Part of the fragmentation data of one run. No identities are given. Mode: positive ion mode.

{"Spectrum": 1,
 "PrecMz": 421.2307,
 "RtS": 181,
 "mz": [398.059, 380.047, 309.025, 308.056, 308.022, 306.030, 292.063, 291.053, 290.048, 264.069, 262.050, 260.038, 256.129, 247.058, 246.054, 236.031, 208.034, 70.033],
 "intensity": [269, 162, 199, 277, 1000, 121, 95, 113, 510, 100, 161, 89, 96, 72, 204, 75, 79, 92]}

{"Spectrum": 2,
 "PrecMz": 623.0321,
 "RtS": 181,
 "mz": [623.033, 558.015, 541.007, 540.004, 478.990, 477.986, 475.989, 457.977, 455.983, 415.966, 413.969, 393.964, 351.952, 331.944, 86.067],
 "intensity": [1000, 246, 81, 760, 40, 265, 158, 49, 149, 124, 110, 168, 59, 88, 40]}

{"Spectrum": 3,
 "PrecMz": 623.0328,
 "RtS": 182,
 "mz": [623.033, 558.016, 541.005, 540.004, 478.983, 477.986, 475.990, 457.978, 455.983, 415.966, 413.970, 393.964, 353.950, 351.954, 331.943, 289.931, 229.103, 201.105],
 "intensity": [1000, 278, 91, 854, 55, 375, 186, 53, 192, 101, 116, 191, 65, 66, 114, 66, 52, 78]}

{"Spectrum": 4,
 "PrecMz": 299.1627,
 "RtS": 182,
 "mz": [299.163, 255.170, 253.155, 219.085, 209.106, 208.102, 207.094, 187.095, 165.034, 164.108, 163.102, 152.103, 151.100, 150.093, 149.085, 131.025, 107.022, 103.026],
 "intensity": [1000, 16, 18, 14, 18, 72, 28, 24, 23, 51, 51, 25, 283, 63, 48, 15, 44, 38]}

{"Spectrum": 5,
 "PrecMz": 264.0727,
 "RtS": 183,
 "mz": [201.055, 200.052, 182.040, 172.055, 157.043, 154.043, 145.042, 144.057, 131.024, 129.045, 121.058, 120.055, 107.022, 103.026, 98.980],
 "intensity": [20, 169, 137, 139, 62, 38, 22, 45, 30, 30, 69, 1000, 38, 181, 203]}

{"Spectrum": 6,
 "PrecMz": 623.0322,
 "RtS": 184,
 "mz": [623.032, 558.017, 541.007, 540.004, 477.985, 475.989, 457.977, 455.985, 415.969, 413.969, 393.962, 351.951, 333.086, 331.942, 294.094, 293.090, 275.077, 203.087],
 "intensity": [1000, 219, 60, 810, 329, 165, 50, 142, 110, 99, 147, 76, 61, 89, 40, 310, 161, 118]}

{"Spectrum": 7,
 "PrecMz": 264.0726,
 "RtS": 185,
 "mz": [200.052, 182.040, 172.055, 157.043, 154.043, 145.041, 144.057, 131.025, 129.045, 121.057, 120.055, 107.022, 103.027, 98.979, 93.041, 70.981],
 "intensity": [121, 136, 118, 68, 50, 23, 35, 33, 31, 74, 1000, 39, 214, 259, 23, 21]}

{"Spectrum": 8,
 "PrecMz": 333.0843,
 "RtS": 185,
 "mz": [333.084, 290.094, 289.092, 272.085, 271.080, 145.043],
 "intensity": [658, 90, 1000, 28, 234, 20]}

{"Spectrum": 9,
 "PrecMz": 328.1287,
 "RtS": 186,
 "mz": [293.090, 275.077, 257.065, 247.080, 233.065, 229.070, 219.084, 204.092, 203.088, 202.077, 201.073, 191.087, 187.057, 175.091, 147.094, 145.077, 131.062, 113.033],
 "intensity": [288, 264, 69, 270, 199, 167, 213, 108, 1000, 82, 280, 111, 77, 217, 84, 92, 67, 66]}

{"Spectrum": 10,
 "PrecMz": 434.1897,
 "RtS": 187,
 "mz": [359.154, 288.132, 287.129, 233.044, 202.108, 179.029, 162.000, 161.059, 160.065, 159.062, 143.988, 130.025, 129.041, 127.087, 115.990, 109.074, 99.052, 75.990],
 "intensity": [85, 43, 241, 76, 171, 239, 260, 49, 93, 1000, 42, 51, 41, 167, 43, 38, 61, 71]}

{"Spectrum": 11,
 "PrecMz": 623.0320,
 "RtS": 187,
 "mz": [623.032, 615.827, 559.023, 558.015, 541.007, 540.004, 478.978, 477.987, 475.989, 457.979, 455.981, 415.965, 413.971, 393.965, 351.951, 331.945, 289.929, 175.099],
 "intensity": [1000, 54, 41, 276, 79, 868, 43, 268, 171, 53, 152, 130, 92, 138, 89, 115, 41, 51]}

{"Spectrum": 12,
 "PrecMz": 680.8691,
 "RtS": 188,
 "mz": [680.868, 655.379, 654.376, 637.346, 591.335, 590.834, 590.333, 589.832, 582.322, 581.820, 581.320, 510.785, 508.263, 458.247, 395.175, 341.163, 311.667, 175.099],
 "intensity": [1000, 27, 62, 21, 39, 163, 411, 543, 30, 50, 81, 29, 24, 43, 22, 23, 22, 151]}

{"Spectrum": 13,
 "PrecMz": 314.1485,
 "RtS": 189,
 "mz": [279.109, 261.098, 235.116, 233.101, 217.105, 215.090, 206.107, 205.104, 203.088, 189.109, 187.092, 173.076, 171.095, 163.092, 159.096, 147.094, 145.078, 131.061],
 "intensity": [305, 327, 80, 418, 617, 286, 114, 1000, 362, 155, 207, 110, 209, 79, 82, 117, 131, 95]}

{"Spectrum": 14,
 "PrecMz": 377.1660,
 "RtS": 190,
 "mz": [248.118, 202.108, 188.018, 161.060, 160.065, 159.062, 142.009, 130.025, 127.087, 122.002, 109.074, 88.977, 84.014, 75.990],
 "intensity": [33, 24, 87, 43, 97, 1000, 79, 65, 146, 222, 83, 35, 110, 29]}

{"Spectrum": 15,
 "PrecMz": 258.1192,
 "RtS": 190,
 "mz": [212.110, 195.102, 194.098, 176.085, 166.102, 158.063, 153.089, 152.084, 152.048, 148.090, 130.039, 129.029, 111.018, 110.033, 106.037, 84.051, 83.019, 82.034],
 "intensity": [143, 58, 668, 54, 327, 65, 79, 1000, 198, 279, 57, 66, 83, 79, 137, 103, 97, 72]}

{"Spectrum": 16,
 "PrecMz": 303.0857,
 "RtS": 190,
 "mz": [257.078, 239.065, 221.054, 211.070, 196.057, 188.051, 170.039, 159.070, 158.062, 147.040, 146.037, 144.057, 142.042, 132.056, 131.044, 130.040, 118.039, 98.980],
 "intensity": [139, 259, 221, 115, 83, 690, 394, 717, 516, 72, 833, 211, 141, 317, 73, 1000, 177, 191]}

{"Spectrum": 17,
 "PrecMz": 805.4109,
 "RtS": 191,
 "mz": [805.399, 625.353, 590.333, 589.831, 416.215, 415.212, 398.204, 397.201, 391.192, 374.162, 373.177, 302.124, 285.117, 284.111, 266.099, 263.125, 209.076, 166.065],
 "intensity": [330, 119, 268, 411, 94, 368, 156, 669, 123, 97, 208, 347, 107, 1000, 275, 435, 115, 166]}

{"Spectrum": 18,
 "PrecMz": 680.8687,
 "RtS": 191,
 "mz": [680.869, 679.295, 678.374, 622.027, 590.834, 590.334, 589.833, 581.289, 377.172, 349.128, 326.195, 215.120, 211.124, 175.098, 159.066, 136.052, 120.056, 70.034],
 "intensity": [1000, 164, 88, 516, 127, 466, 494, 89, 83, 147, 128, 87, 80, 76, 75, 82, 136, 152]}

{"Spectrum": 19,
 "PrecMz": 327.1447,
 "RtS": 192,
 "mz": [310.131, 293.122, 292.121, 283.138, 282.136, 264.123, 254.139, 195.048, 184.076, 183.048, 180.060, 170.061, 166.065, 152.048, 116.044, 98.980, 86.067, 70.034],
 "intensity": [357, 114, 524, 95, 405, 138, 98, 154, 520, 139, 92, 194, 136, 156, 1000, 313, 535, 205]}

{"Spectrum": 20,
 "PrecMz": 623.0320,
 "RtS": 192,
 "mz": [623.032, 558.013, 541.006, 540.004, 477.983, 475.990, 457.979, 455.982, 415.966, 413.969, 393.963, 353.946, 351.952, 331.945, 289.930],
 "intensity": [1000, 217, 89, 753, 237, 143, 46, 111, 85, 95, 127, 35, 66, 75, 54]}

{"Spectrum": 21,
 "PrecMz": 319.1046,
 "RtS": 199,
 "mz": [319.106, 317.206, 303.142, 275.074, 274.065, 236.138, 231.084, 230.083, 229.097, 211.012, 185.090, 147.095, 144.019, 136.057, 135.090, 119.057, 110.041, 105.043],
 "intensity": [1000, 83, 75, 107, 78, 59, 60, 72, 63, 66, 68, 129, 98, 64, 64, 82, 85, 101]}

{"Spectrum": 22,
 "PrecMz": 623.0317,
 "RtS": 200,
 "mz": [623.032, 558.015, 541.008, 540.003, 477.984, 475.988, 457.979, 455.984, 415.965, 413.971, 393.962, 373.956, 351.949, 333.939, 331.943, 329.946, 291.923, 289.931],
 "intensity": [1000, 288, 85, 839, 299, 180, 54, 147, 113, 99, 199, 44, 79, 51, 105, 44, 46, 55]}

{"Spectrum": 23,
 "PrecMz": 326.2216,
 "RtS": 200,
 "mz": [326.221, 308.211, 306.194, 292.121, 282.136, 264.124, 254.139, 236.128, 170.132, 155.104, 154.100, 152.120, 136.087, 126.102, 109.074, 98.032, 84.014],
 "intensity": [37, 27, 40, 45, 74, 117, 54, 24, 55, 65, 1000, 31, 29, 157, 29, 23, 47]}

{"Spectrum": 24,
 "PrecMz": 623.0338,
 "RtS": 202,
 "mz": [623.031, 558.015, 541.010, 540.004, 477.986, 475.990, 457.974, 455.981, 415.968, 413.970, 393.963, 351.951, 333.935, 331.944, 289.932],
 "intensity": [1000, 296, 87, 906, 288, 158, 52, 120, 105, 103, 178, 77, 41, 106, 44]}

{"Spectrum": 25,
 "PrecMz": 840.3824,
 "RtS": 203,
 "mz": [579.250, 578.244, 560.233, 550.247, 533.220, 479.174, 434.157, 432.174, 431.172, 411.210, 410.202, 403.176, 333.102, 332.099, 264.128, 263.126, 187.090, 120.055],
 "intensity": [101, 454, 91, 201, 131, 128, 86, 97, 389, 79, 331, 328, 163, 775, 153, 1000, 73, 98]}

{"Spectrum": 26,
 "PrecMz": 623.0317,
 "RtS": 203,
 "mz": [623.031, 558.016, 541.007, 540.003, 477.983, 475.991, 457.979, 455.985, 415.967, 413.971, 393.961, 353.950, 351.953, 331.943, 289.928],
 "intensity": [1000, 234, 90, 786, 306, 159, 43, 130, 90, 90, 169, 41, 57, 67, 53]}

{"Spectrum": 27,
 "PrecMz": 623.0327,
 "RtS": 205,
 "mz": [623.032, 558.017, 541.007, 540.005, 477.985, 475.989, 457.978, 455.983, 415.966, 413.971, 393.963, 351.952, 331.943, 290.916, 289.931],
 "intensity": [1000, 273, 100, 781, 295, 189, 50, 151, 72, 90, 146, 70, 71, 43, 54]}

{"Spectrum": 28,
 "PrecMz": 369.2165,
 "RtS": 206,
 "mz": [369.217, 367.204, 353.242, 352.239, 349.183, 335.227, 334.228, 307.233, 306.231, 292.217, 235.120, 223.140, 199.134, 198.131, 167.048, 152.048, 128.047, 95.056],
 "intensity": [392, 159, 198, 1000, 45, 186, 887, 56, 104, 44, 54, 87, 104, 764, 61, 67, 75, 45]}

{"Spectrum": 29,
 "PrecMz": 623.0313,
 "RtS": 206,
 "mz": [623.033, 558.013, 541.003, 540.004, 478.985, 477.984, 475.987, 457.976, 455.983, 415.965, 413.970, 393.962, 351.952, 331.944, 289.931],
 "intensity": [1000, 236, 91, 811, 39, 271, 164, 42, 139, 123, 109, 152, 65, 68, 47]}

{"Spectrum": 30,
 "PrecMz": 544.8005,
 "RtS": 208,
 "mz": [507.252, 415.212, 398.205, 397.201, 373.179, 358.204, 302.123, 284.111, 266.100, 245.113, 242.134, 236.133, 217.116, 189.104, 120.055, 114.029, 86.067, 72.049],
 "intensity": [187, 364, 140, 539, 233, 272, 391, 1000, 358, 453, 140, 168, 335, 542, 260, 168, 240, 151]}

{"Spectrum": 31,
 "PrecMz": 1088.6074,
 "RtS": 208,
 "mz": [999.558, 901.490, 900.489, 787.403, 674.387, 547.330, 546.326, 543.274, 486.266, 457.276, 416.215, 415.212, 398.205, 397.201, 358.204, 302.123, 284.111, 245.114],
 "intensity": [158, 158, 284, 163, 220, 284, 979, 357, 138, 312, 191, 1000, 144, 708, 359, 421, 491, 202]}

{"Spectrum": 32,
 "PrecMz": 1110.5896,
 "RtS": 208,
 "mz": [1110.588, 1039.559, 1000.559, 901.489, 674.385, 563.774, 547.328, 546.326, 543.278, 458.277, 457.277, 416.216, 415.212, 398.202, 397.200, 358.205, 302.123, 284.111],
 "intensity": [1000, 11, 11, 16, 11, 12, 40, 48, 17, 12, 14, 23, 40, 14, 37, 19, 18, 21]}

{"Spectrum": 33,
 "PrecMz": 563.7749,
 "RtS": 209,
 "mz": [563.774, 555.763, 555.265, 554.768, 528.757, 528.256, 519.746, 519.250, 505.753, 505.250, 496.741, 478.719, 469.721, 469.223, 456.217, 455.715, 422.174, 399.174],
 "intensity": [1000, 93, 125, 89, 248, 347, 99, 92, 224, 363, 78, 117, 79, 84, 146, 206, 72, 142]}

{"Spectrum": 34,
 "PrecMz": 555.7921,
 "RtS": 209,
 "mz": [553.310, 497.262, 415.213, 397.201, 373.179, 302.121, 284.112, 283.120, 266.100, 245.114, 242.135, 217.117, 189.104, 143.058, 120.055, 114.029, 86.067, 72.049],
 "intensity": [168, 186, 190, 475, 156, 278, 590, 152, 270, 242, 168, 333, 1000, 159, 252, 166, 405, 401]}

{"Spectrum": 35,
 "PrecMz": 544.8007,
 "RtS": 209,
 "mz": [530.367, 528.354, 513.357, 512.355, 510.339, 494.346, 430.274, 415.209, 397.201, 390.240, 302.124, 284.112, 266.099, 245.113, 236.133, 217.117, 189.104, 86.066],
 "intensity": [501, 100, 154, 1000, 147, 333, 399, 92, 232, 391, 151, 409, 185, 185, 764, 132, 255, 168]}

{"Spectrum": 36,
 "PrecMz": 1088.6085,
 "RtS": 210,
 "mz": [999.560, 900.485, 674.385, 585.338, 547.328, 546.326, 543.277, 486.265, 457.275, 416.215, 415.214, 398.205, 397.202, 373.180, 358.206, 302.124, 284.112, 245.115],
 "intensity": [129, 311, 155, 130, 294, 867, 360, 178, 329, 242, 1000, 146, 777, 168, 294, 521, 417, 166]}

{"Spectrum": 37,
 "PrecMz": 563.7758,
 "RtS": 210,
 "mz": [563.775, 561.320, 555.768, 528.758, 528.254, 510.342, 509.267, 507.252, 505.755, 505.259, 497.246, 481.273, 479.256, 456.220, 455.722, 447.214, 399.172, 236.131],
 "intensity": [1000, 142, 134, 175, 387, 261, 227, 144, 224, 248, 145, 496, 195, 128, 139, 171, 148, 203]}

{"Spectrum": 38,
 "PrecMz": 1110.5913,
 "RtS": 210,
 "mz": [1110.588, 1108.650, 1108.597, 1107.613, 900.486, 846.951, 547.336, 397.201, 376.112, 365.101, 358.200, 259.093, 175.019, 174.977, 134.979, 118.062],
 "intensity": [1000, 54, 50, 42, 34, 37, 42, 50, 33, 53, 48, 33, 42, 44, 50, 36]}

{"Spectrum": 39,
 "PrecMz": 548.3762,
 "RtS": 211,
 "mz": [548.376, 546.364, 530.366, 529.356, 528.352, 513.363, 512.356, 511.345, 510.338, 494.346, 492.329, 442.277, 430.273, 391.247, 390.241, 237.136, 236.134, 144.079],
 "intensity": [74, 98, 113, 54, 184, 102, 323, 59, 223, 105, 81, 55, 63, 66, 333, 96, 1000, 53]}

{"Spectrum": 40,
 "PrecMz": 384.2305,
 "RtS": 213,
 "mz": [366.212, 297.155, 228.143, 213.113, 212.111, 194.100, 184.114, 168.082, 167.085, 166.101, 153.095, 148.090, 142.026, 138.106, 130.024, 123.016, 114.027, 110.034],
 "intensity": [25, 61, 64, 143, 1000, 47, 126, 23, 28, 225, 24, 46, 177, 26, 41, 22, 33, 28]}

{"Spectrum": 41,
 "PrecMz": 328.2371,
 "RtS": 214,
 "mz": [311.230, 310.224, 310.130, 292.215, 282.139, 168.061, 167.050, 157.064, 156.119, 155.135, 154.137, 154.099, 139.088, 123.054, 111.054, 95.058, 93.041, 83.055],
 "intensity": [60, 225, 62, 147, 68, 73, 57, 76, 81, 65, 1000, 51, 75, 56, 141, 96, 64, 217]}

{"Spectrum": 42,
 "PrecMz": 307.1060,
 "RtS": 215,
 "mz": [290.200, 290.098, 289.095, 276.081, 275.077, 261.100, 229.069, 211.057, 186.081, 185.077, 175.018, 167.062, 161.002, 157.078, 157.043, 144.023, 143.025, 131.024],
 "intensity": [87, 130, 1000, 32, 417, 40, 155, 98, 66, 412, 243, 29, 42, 30, 44, 50, 155, 37]}

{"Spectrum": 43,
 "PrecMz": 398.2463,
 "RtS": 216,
 "mz": [396.265, 382.120, 381.118, 366.092, 309.127, 308.120, 307.113, 227.131, 226.127, 208.115, 198.130, 181.120, 180.118, 156.043, 153.094, 128.047, 102.027],
 "intensity": [38, 51, 187, 30, 21, 29, 22, 154, 1000, 50, 157, 34, 256, 85, 27, 38, 25]}

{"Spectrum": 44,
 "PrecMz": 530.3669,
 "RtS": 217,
 "mz": [530.367, 528.349, 528.286, 527.272, 514.363, 513.355, 512.356, 510.342, 495.347, 494.349, 357.159, 303.110, 291.209, 237.140, 236.134, 175.014, 144.079, 116.044],
 "intensity": [176, 130, 41, 44, 91, 329, 915, 74, 72, 177, 64, 36, 34, 120, 1000, 45, 44, 41]}

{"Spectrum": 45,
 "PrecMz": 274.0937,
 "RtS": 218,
 "mz": [272.129, 229.089, 228.085, 211.078, 210.073, 200.088, 182.077, 172.092, 172.057, 167.051, 158.037, 144.057, 130.041, 129.046],
 "intensity": [25, 151, 1000, 24, 239, 38, 56, 25, 28, 31, 73, 28, 60, 29]}

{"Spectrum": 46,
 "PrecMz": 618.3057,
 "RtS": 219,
 "mz": [558.016, 540.004, 477.986, 475.988, 453.238, 368.219, 308.080, 299.130, 294.201, 293.199, 275.187, 209.099, 179.028, 177.012, 163.090, 162.000, 149.073, 95.021],
 "intensity": [93, 301, 120, 72, 138, 83, 104, 191, 214, 1000, 137, 363, 138, 130, 137, 93, 79, 78]}

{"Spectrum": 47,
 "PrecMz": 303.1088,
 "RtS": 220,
 "mz": [303.109, 259.115, 204.127, 169.067, 159.058, 158.095, 149.073, 145.078, 141.032, 139.095, 135.096, 134.037, 105.043, 94.012, 91.023],
 "intensity": [1000, 658, 42, 45, 51, 42, 53, 43, 50, 48, 49, 42, 71, 76, 44]}

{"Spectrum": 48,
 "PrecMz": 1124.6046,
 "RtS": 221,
 "mz": [1124.604, 1060.438, 813.475, 797.281, 710.388, 561.367, 560.340, 544.271, 540.257, 511.816, 457.276, 416.215, 415.212, 358.205, 185.143, 175.016, 163.038, 159.068],
 "intensity": [1000, 7, 6, 7, 7, 7, 10, 9, 6, 7, 7, 15, 11, 7, 7, 10, 6, 8]}

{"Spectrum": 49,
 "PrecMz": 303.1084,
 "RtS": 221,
 "mz": [303.108, 260.120, 259.116, 247.070, 245.066, 231.073, 201.027, 197.032, 193.139, 183.071, 171.003, 160.053, 159.073, 130.038, 91.026, 81.043],
 "intensity": [1000, 100, 788, 40, 40, 49, 45, 45, 42, 42, 39, 40, 37, 42, 62, 53]}

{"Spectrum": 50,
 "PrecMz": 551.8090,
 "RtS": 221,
 "mz": [549.296, 494.271, 493.276, 491.256, 475.263, 467.291, 466.281, 465.279, 463.260, 450.281, 449.281, 447.265, 397.197, 284.109, 245.116, 203.120, 184.054, 104.081],
 "intensity": [44, 59, 175, 57, 75, 124, 251, 1000, 98, 38, 207, 36, 44, 79, 47, 31, 76, 36]}

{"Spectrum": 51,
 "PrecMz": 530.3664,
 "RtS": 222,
 "mz": [530.365, 528.346, 514.367, 513.359, 512.357, 511.344, 510.336, 495.347, 494.343, 492.331, 476.333, 237.138, 236.134, 144.079],
 "intensity": [185, 35, 46, 141, 385, 20, 69, 93, 316, 21, 43, 116, 1000, 43]}

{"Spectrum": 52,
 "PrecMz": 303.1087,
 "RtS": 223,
 "mz": [303.109, 261.114, 260.118, 259.156, 259.117, 171.062, 168.043, 158.908, 133.076, 131.062, 130.039, 123.055, 119.061, 117.041, 109.074, 100.994, 98.957, 91.024],
 "intensity": [1000, 20, 59, 23, 736, 25, 20, 23, 28, 19, 22, 20, 27, 19, 22, 24, 23, 39]}

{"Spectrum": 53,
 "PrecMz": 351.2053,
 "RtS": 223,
 "mz": [351.203, 349.246, 349.189, 337.146, 331.207, 331.177, 293.157, 291.147, 291.112, 278.088, 236.142, 234.136, 161.075, 156.117, 149.038, 142.100, 141.000, 132.056],
 "intensity": [1000, 73, 522, 98, 72, 91, 94, 80, 82, 83, 74, 112, 84, 141, 109, 167, 69, 76]}

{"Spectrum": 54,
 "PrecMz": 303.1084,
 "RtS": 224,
 "mz": [303.108, 260.119, 259.116],
 "intensity": [1000, 87, 684]}

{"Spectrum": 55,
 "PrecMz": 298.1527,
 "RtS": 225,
 "mz": [275.082, 264.117, 263.114, 245.102, 219.121, 217.105, 201.109, 190.112, 189.108, 175.091, 173.112, 171.096, 163.017, 149.037, 135.020, 131.061, 125.034, 105.043],
 "intensity": [42, 44, 338, 84, 312, 306, 63, 115, 1000, 40, 100, 51, 40, 41, 63, 169, 42, 72]}

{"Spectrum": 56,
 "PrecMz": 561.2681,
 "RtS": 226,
 "mz": [512.357, 494.345, 444.293, 390.240, 303.108, 281.127, 264.117, 263.114, 245.102, 236.133, 220.125, 219.121, 218.109, 217.105, 190.112, 189.108, 173.112, 131.062],
 "intensity": [89, 36, 31, 36, 72, 103, 156, 1000, 74, 116, 35, 181, 42, 250, 68, 473, 63, 31]}

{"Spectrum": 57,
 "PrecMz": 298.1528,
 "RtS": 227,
 "mz": [263.113, 245.100, 220.125, 219.121, 217.105, 203.089, 201.110, 190.111, 189.108, 175.091, 173.112, 171.097, 149.038, 145.079, 135.020, 131.061, 105.042, 81.039],
 "intensity": [262, 57, 57, 286, 321, 43, 53, 102, 1000, 61, 101, 55, 69, 47, 64, 190, 72, 42]}

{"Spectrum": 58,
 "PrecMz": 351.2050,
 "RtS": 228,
 "mz": [351.205, 349.188, 349.157, 263.149, 261.093, 259.104, 238.127, 234.112, 226.078, 217.106, 171.059, 151.007, 146.037, 145.076, 131.062, 107.021, 84.050],
 "intensity": [1000, 158, 93, 49, 44, 55, 64, 44, 61, 42, 47, 55, 71, 57, 44, 44, 44]}

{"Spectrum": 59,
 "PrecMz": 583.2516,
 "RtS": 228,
 "mz": [581.281, 580.374, 580.340, 526.305, 525.302, 523.275, 498.308, 497.304, 496.300, 495.287, 482.317, 481.310, 353.151, 337.195, 303.108, 259.115, 257.145, 131.023],
 "intensity": [51, 63, 62, 159, 413, 56, 208, 1000, 51, 156, 71, 189, 76, 51, 380, 54, 60, 58]}

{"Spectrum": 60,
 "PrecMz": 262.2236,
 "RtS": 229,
 "mz": [262.223, 244.211, 217.106, 215.201, 214.199, 190.111, 189.108, 171.095, 147.059, 145.080, 131.060, 123.054, 119.060, 118.060, 109.037, 105.042, 88.046, 74.028],
 "intensity": [253, 55, 29, 149, 1000, 47, 226, 40, 27, 32, 51, 45, 30, 87, 36, 36, 261, 30]}

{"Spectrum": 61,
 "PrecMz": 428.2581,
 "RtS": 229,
 "mz": [428.264, 387.199, 369.186, 352.181, 351.175, 343.234, 333.164, 287.102, 269.094, 257.141, 256.140, 251.080, 247.071, 213.115, 212.110, 210.130, 166.101, 142.026],
 "intensity": [106, 429, 412, 118, 199, 130, 116, 156, 124, 229, 1000, 97, 146, 97, 907, 111, 157, 379]}

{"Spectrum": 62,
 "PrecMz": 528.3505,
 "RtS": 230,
 "mz": [528.351, 513.358, 512.351, 511.342, 510.339, 494.340, 493.336, 492.330, 237.137, 236.133, 144.078],
 "intensity": [241, 22, 87, 230, 841, 24, 23, 73, 108, 1000, 37]}

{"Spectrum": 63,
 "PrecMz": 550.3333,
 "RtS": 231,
 "mz": [550.333, 493.271, 492.262, 491.258, 467.293, 466.278, 465.277, 464.265, 463.262, 449.284, 448.273, 447.267],
 "intensity": [135, 43, 79, 233, 27, 40, 220, 260, 1000, 31, 68, 226]}

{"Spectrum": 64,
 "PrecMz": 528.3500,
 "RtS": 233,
 "mz": [528.351, 513.362, 512.352, 511.343, 510.339, 507.301, 494.344, 493.330, 492.327, 237.137, 236.133, 144.077],
 "intensity": [177, 28, 125, 274, 806, 22, 46, 30, 91, 139, 1000, 77]}

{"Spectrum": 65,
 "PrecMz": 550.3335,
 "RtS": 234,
 "mz": [550.332, 494.277, 493.274, 492.265, 491.259, 475.254, 466.280, 465.277, 464.264, 463.262, 449.283, 448.268, 447.265, 184.052],
 "intensity": [124, 37, 102, 49, 211, 31, 50, 336, 383, 1000, 90, 62, 146, 36]}

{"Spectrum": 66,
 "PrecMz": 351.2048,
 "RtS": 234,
 "mz": [351.205, 349.188, 333.189, 331.176, 264.148, 249.089, 227.092, 219.084, 215.131, 193.106, 180.086, 177.109, 173.111, 165.026, 151.098, 137.070, 123.054, 121.072],
 "intensity": [1000, 395, 101, 75, 59, 57, 56, 61, 52, 81, 65, 70, 55, 56, 56, 69, 52, 112]}

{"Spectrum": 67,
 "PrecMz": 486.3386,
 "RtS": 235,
 "mz": [486.338, 484.309, 483.305, 470.327, 469.332, 468.327, 450.320, 237.135, 236.134, 218.123, 145.081, 144.078, 123.091, 121.076, 105.043],
 "intensity": [613, 65, 104, 22, 167, 487, 43, 125, 1000, 27, 21, 58, 26, 32, 25]}

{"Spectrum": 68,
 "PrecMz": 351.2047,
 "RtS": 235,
 "mz": [351.204, 349.191, 333.178, 315.148, 309.033, 297.168, 293.119, 271.194, 269.182, 263.153, 238.128, 209.063, 202.089, 181.063, 157.083, 154.061, 117.044, 105.042],
 "intensity": [1000, 221, 96, 68, 39, 44, 45, 36, 45, 41, 54, 39, 46, 41, 55, 38, 36, 38]}

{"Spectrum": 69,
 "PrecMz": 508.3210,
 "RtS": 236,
 "mz": [508.319, 493.278, 479.303, 476.308, 449.245, 423.253, 422.252, 421.250, 419.237, 406.259, 405.249, 339.178, 333.243, 306.218, 249.106, 156.055, 123.092, 84.051],
 "intensity": [197, 37, 37, 58, 217, 38, 302, 1000, 35, 46, 98, 58, 35, 53, 38, 34, 39, 38]}

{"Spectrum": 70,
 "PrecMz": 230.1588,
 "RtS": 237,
 "mz": [214.101, 213.095, 212.089, 185.096, 185.060, 184.092, 184.056, 170.075, 169.067, 156.059, 147.099, 146.095, 141.046, 134.033, 129.045, 128.037, 86.068, 85.035],
 "intensity": [25, 114, 1000, 42, 43, 289, 301, 78, 39, 172, 34, 98, 63, 28, 74, 38, 228, 31]}

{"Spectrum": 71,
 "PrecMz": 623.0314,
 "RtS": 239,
 "mz": [623.032, 559.018, 558.015, 541.009, 540.004, 478.986, 477.985, 475.989, 457.977, 455.985, 415.966, 413.971, 395.961, 393.964, 351.951, 331.946, 289.930],
 "intensity": [1000, 37, 211, 90, 805, 41, 266, 164, 49, 162, 122, 121, 42, 135, 58, 59, 48]}

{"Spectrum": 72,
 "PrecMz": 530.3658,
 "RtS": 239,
 "mz": [530.368, 515.371, 514.370, 513.359, 512.354, 510.339, 496.359, 494.345, 237.136, 236.133, 144.079],
 "intensity": [66, 58, 224, 26, 106, 23, 47, 43, 77, 1000, 45]}

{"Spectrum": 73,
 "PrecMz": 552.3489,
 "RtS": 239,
 "mz": [552.347, 496.295, 495.289, 493.270, 469.300, 468.295, 467.293, 466.281, 465.278, 463.258, 462.249, 452.303, 451.297, 449.280],
 "intensity": [44, 88, 419, 83, 21, 233, 1000, 68, 205, 36, 39, 59, 183, 52]}

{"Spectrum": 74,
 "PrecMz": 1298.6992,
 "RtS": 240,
 "mz": [1298.699, 1283.678, 1282.676, 1281.676, 1272.711, 1271.708, 1270.705, 909.472, 908.470, 891.443, 827.443, 795.380, 683.354, 617.344, 616.346, 437.209, 392.230, 391.225],
 "intensity": [1000, 48, 103, 168, 25, 50, 80, 59, 96, 38, 24, 33, 34, 39, 84, 22, 22, 114]}

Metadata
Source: Cortinarius alboviolaceus
Mass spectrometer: impact HD
Setting: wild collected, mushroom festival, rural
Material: mushroom fruiting body tissue
Extract: methanol
Project: Mount Pisgah Mushrooms 2019 Samples
